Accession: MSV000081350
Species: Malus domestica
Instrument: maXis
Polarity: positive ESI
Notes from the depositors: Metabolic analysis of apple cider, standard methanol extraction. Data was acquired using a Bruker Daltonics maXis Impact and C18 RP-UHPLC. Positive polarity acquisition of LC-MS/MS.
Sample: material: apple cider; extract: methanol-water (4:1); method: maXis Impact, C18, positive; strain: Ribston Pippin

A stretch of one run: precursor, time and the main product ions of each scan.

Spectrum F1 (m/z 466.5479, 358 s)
strong (>30%): 98.9748 110.9749 149.0115 167.0246 170.9991

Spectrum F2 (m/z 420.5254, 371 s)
strong (>30%): 131.0013 149.0120 167.0219
medium (5-30%): 98.9746 223.0479 297.9908 351.9576 377.0198 393.9771

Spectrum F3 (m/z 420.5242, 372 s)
strong (>30%): 131.0023 149.0126 167.0228
medium (5-30%): 98.9759 112.9881 116.9846 308.9951 331.9540 349.9746 351.9577

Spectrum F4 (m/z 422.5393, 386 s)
strong (>30%): 131.0010 149.0122 167.0219
medium (5-30%): 98.9769 100.9902 112.9901 116.9848 311.9515 393.9664 413.9753

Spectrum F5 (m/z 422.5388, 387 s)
strong (>30%): 131.0023 149.0119 167.0225
medium (5-30%): 98.9743 112.9918 153.0042 289.9419 331.9474 393.9688 413.9738

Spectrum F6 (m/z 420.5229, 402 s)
strong (>30%): 131.0015 149.0100 167.0229
medium (5-30%): 58.9665 118.9976 151.0076 341.2663 351.9588 353.9491 393.9740

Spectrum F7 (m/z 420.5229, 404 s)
strong (>30%): 131.0013 149.0130 167.0222
medium (5-30%): 98.9774 112.9897 118.9992 132.0082 298.0043 393.9719

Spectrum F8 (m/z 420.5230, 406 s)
strong (>30%): 131.0017 149.0121 167.0227
medium (5-30%): 98.9769 112.9928 116.9850 169.0165 223.0498 290.9277 331.9580

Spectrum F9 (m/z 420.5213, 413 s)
strong (>30%): 112.9916 131.0017 149.0113 167.0218
medium (5-30%): 98.9763 151.0064 239.0399 241.0622 321.1435 393.9686

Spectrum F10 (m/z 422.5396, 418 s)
strong (>30%): 131.0013 149.0117 167.0220
medium (5-30%): 98.9745 112.9887 150.0141 185.0312 331.9516 393.9686 413.9811

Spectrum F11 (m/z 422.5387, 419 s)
strong (>30%): 131.0006 149.0121 167.0218
medium (5-30%): 98.9755 100.9892 112.9890 116.9859 134.9954 331.9544 393.9715

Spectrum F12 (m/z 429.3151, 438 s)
strong (>30%): 429.3185
medium (5-30%): 311.2950
weak (<5%): 177.0097

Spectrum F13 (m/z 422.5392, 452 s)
strong (>30%): 131.0008 149.0116 167.0201
medium (5-30%): 351.9564

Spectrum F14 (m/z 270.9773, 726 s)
strong (>30%): 135.0027
medium (5-30%): 132.9866 148.0837 205.0676 213.1131 230.1400 269.1493
weak (<5%): 229.1416

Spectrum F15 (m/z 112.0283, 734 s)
strong (>30%): 57.9360 59.9326 72.9379 74.9394 87.0070 90.9472 97.0103 98.0080 99.9498 101.9473

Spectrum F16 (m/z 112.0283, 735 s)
strong (>30%): 57.9379 59.9318 72.9374 82.9807 97.0105 98.9740 99.9480 101.9489 102.9564
medium (5-30%): 87.0041

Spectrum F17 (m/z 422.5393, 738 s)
strong (>30%): 131.0014 149.0126 167.0219
medium (5-30%): 98.9760 112.9915 332.9431 351.9616 373.9580 393.9673 413.9765

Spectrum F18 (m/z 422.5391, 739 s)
strong (>30%): 131.0015 149.0123 167.0229
medium (5-30%): 98.9737 112.9904 119.0026 289.9400 373.9627 393.9738 395.9681

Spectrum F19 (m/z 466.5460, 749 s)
strong (>30%): 98.9745 110.9750 131.0010 149.0129 189.0047 191.0171 455.9957
